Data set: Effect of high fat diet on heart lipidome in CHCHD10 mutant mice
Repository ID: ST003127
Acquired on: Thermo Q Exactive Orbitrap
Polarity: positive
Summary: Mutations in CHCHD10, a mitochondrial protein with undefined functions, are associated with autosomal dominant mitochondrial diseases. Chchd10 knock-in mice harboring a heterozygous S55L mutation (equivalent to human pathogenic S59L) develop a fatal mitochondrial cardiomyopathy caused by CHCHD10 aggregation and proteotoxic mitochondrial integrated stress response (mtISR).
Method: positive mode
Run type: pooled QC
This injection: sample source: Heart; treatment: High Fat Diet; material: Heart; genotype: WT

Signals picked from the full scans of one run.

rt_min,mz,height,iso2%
22.72,383.330,5.6e5,-
22.72,675.535,5.0e5,-
22.74,651.534,3.1e6,-
22.74,751.764,2.3e6,-
22.74,609.582,1.7e6,-
22.74,583.567,1.4e6,-
22.74,591.571,1.3e6,-
22.74,694.680,1.3e6,-
22.74,614.622,1.1e6,-
22.74,708.697,1.1e6,-
22.74,313.273,9.5e5,-
22.74,812.611,8.0e5,-
22.74,629.585,7.4e5,-
22.74,340.292,5.5e5,-
22.74,1043.820,5.0e5,-
22.74,646.613,4.8e5,-
22.74,724.735,4.2e5,-
22.74,817.709,4.2e5,-
22.76,1032.820,2.7e6,-
22.76,760.643,2.7e6,-
22.76,792.553,2.5e6,-
22.76,696.613,2.5e6,-
22.76,932.789,2.4e6,-
22.76,722.628,2.1e6,-
22.76,737.748,1.9e6,-
22.76,608.633,1.8e6,-
22.76,855.743,1.6e6,-
22.76,661.611,1.3e6,-
22.76,881.757,1.1e6,-
22.76,911.751,7.0e5,-
22.76,660.556,6.5e5,-
22.76,613.518,4.8e5,-
22.76,923.769,4.7e5,-
22.76,670.598,4.6e5,-
22.76,773.651,4.2e5,-
22.76,944.739,4.2e5,-
22.78,995.330,4.5e6,48
22.78,994.329,4.3e6,-
22.78,1129.316,8.3e5,67
22.78,1128.315,6.7e5,-
22.78,652.624,6.1e5,-
22.78,617.584,5.9e5,-
22.78,626.607,5.5e5,-
22.78,997.780,4.7e5,-
22.81,872.708,2.0e6,-
22.81,1058.832,1.6e6,50
22.81,635.595,1.2e6,-
22.81,796.700,1.0e6,-
22.81,678.639,7.2e5,-
22.81,853.494,4.9e5,-
22.81,958.804,4.8e5,-
22.83,886.748,2.9e6,-
22.83,786.659,2.3e6,-
22.83,1028.803,2.1e6,-
22.83,933.793,1.5e6,-
22.83,708.648,1.1e6,-
22.83,913.766,1.1e6,-
22.83,835.486,1.0e6,-
22.83,1171.753,7.1e5,-
22.83,385.273,5.6e5,-
22.83,1189.764,5.0e5,-
22.83,822.717,4.4e5,-
22.83,704.690,4.0e5,-
22.86,860.733,4.0e6,-
22.86,910.749,1.0e6,-
22.86,836.676,7.7e5,-
22.86,645.543,4.4e5,-
22.86,861.502,4.3e5,-
22.86,699.593,3.9e5,-
22.88,834.717,3.1e6,-
22.88,682.634,1.4e6,-
22.88,1054.818,7.4e5,-
22.88,793.613,5.2e5,-
22.91,828.649,5.1e6,19
22.91,653.663,1.9e6,-
22.91,794.619,1.3e6,-
22.91,936.765,1.0e6,-
22.91,810.657,8.8e5,-
22.91,962.779,4.8e5,-
22.93,664.660,3.8e6,13
22.93,646.648,2.7e6,14
22.93,892.718,1.8e6,24
22.93,696.686,1.0e6,-
22.93,754.670,8.6e5,-
22.93,1182.926,6.9e5,-
22.93,937.823,4.9e5,-
22.93,942.808,4.4e5,-
22.93,944.825,3.9e5,-
22.93,654.552,3.8e5,-
22.96,810.600,8.9e6,-
22.96,786.600,6.7e6,-
22.96,788.615,6.6e6,16
22.96,834.595,5.1e6,-
22.96,787.666,4.7e6,-
22.96,760.585,4.6e6,22
22.96,806.569,4.2e6,-
22.96,1068.348,3.7e6,100
22.96,684.613,3.4e6,-
22.96,782.569,3.3e6,-
22.96,876.801,2.8e6,-
22.96,874.786,2.2e6,-
22.96,768.553,2.2e6,-
22.96,902.816,2.1e6,-
22.96,758.568,2.0e6,-
22.96,636.555,2.0e6,-
22.96,808.580,1.9e6,-
22.96,900.801,1.8e6,-
22.96,615.534,1.7e6,-
22.96,801.684,1.5e6,-
22.96,784.582,1.4e6,-
22.96,1004.803,1.4e6,-
22.96,782.644,1.3e6,-
22.96,837.619,1.2e6,-
22.96,730.669,1.2e6,-
22.96,1034.814,1.1e6,-
22.96,850.785,1.0e6,-
22.96,776.557,1.0e6,-
22.96,848.768,9.9e5,-
22.96,734.570,8.5e5,-
22.96,862.693,7.6e5,-
22.96,686.572,7.3e5,-
22.96,610.540,6.8e5,-
22.96,888.707,6.6e5,-
22.96,728.653,6.2e5,-
22.96,551.503,6.0e5,-
22.96,752.559,5.8e5,-
22.96,806.686,5.6e5,-
22.96,622.649,5.3e5,-
22.96,746.663,4.8e5,-
22.96,780.707,4.7e5,-
22.96,958.844,4.4e5,-
22.96,605.584,4.3e5,-
22.96,837.680,4.1e5,-
22.96,665.461,3.9e5,-
22.96,794.721,3.9e5,-
22.96,744.553,3.8e5,-
22.98,762.660,7.6e6,14
22.98,810.717,2.9e6,-
22.98,687.627,1.9e6,-
22.98,912.764,1.7e6,-
22.98,269.226,1.2e6,-
22.98,1187.750,1.2e6,-
22.98,704.654,1.1e6,-
22.98,939.783,9.6e5,-
22.98,920.820,9.2e5,-
22.98,969.835,9.0e5,-
22.98,549.487,8.6e5,-
22.98,832.701,8.1e5,-
22.98,845.721,7.2e5,-
22.98,662.947,6.9e5,-
22.98,868.786,3.8e5,-
23.00,575.503,8.1e6,-
23.00,836.731,5.1e6,-
23.00,863.752,4.0e6,-
23.00,1042.819,3.0e6,-
23.00,893.797,2.9e6,-
23.00,722.664,2.6e6,-
23.00,857.756,1.4e6,-
23.00,1030.817,9.8e5,-
23.00,784.701,6.7e5,-
23.00,607.507,5.7e5,-
23.00,998.875,4.4e5,-
23.02,809.491,3.8e6,-
23.02,866.778,2.1e6,-
23.02,936.818,8.6e5,-
23.02,964.793,7.1e5,-
23.02,423.398,6.7e5,-
23.04,914.780,5.1e6,-
23.04,696.650,2.9e6,-
23.04,353.320,2.0e6,-
23.04,299.273,1.9e6,-
23.04,950.734,1.7e6,-
23.04,493.331,1.4e6,-
23.04,466.449,1.4e6,-
23.04,586.542,1.3e6,-
23.04,644.474,1.2e6,-
23.04,355.226,1.2e6,-
23.04,767.633,8.6e5,-
23.04,884.778,7.9e5,-
23.06,739.566,8.7e6,-
23.06,699.535,7.9e6,26
23.06,373.237,7.3e6,-
23.06,575.409,7.0e6,-
23.06,331.190,6.9e6,-
23.06,507.347,6.7e6,-
23.06,838.667,6.3e6,-
23.06,327.304,5.2e6,-
23.06,545.508,5.0e6,-
23.06,549.393,4.8e6,-
23.06,481.331,4.5e6,-
23.06,395.367,3.9e6,-
23.06,563.409,3.6e6,-
23.06,439.284,3.6e6,-
23.06,813.759,3.4e6,-
23.06,531.408,3.3e6,-
23.06,657.488,3.3e6,-
23.06,341.320,3.1e6,-
23.06,413.268,2.9e6,-
23.06,463.429,2.8e6,-
23.06,465.445,2.5e6,-
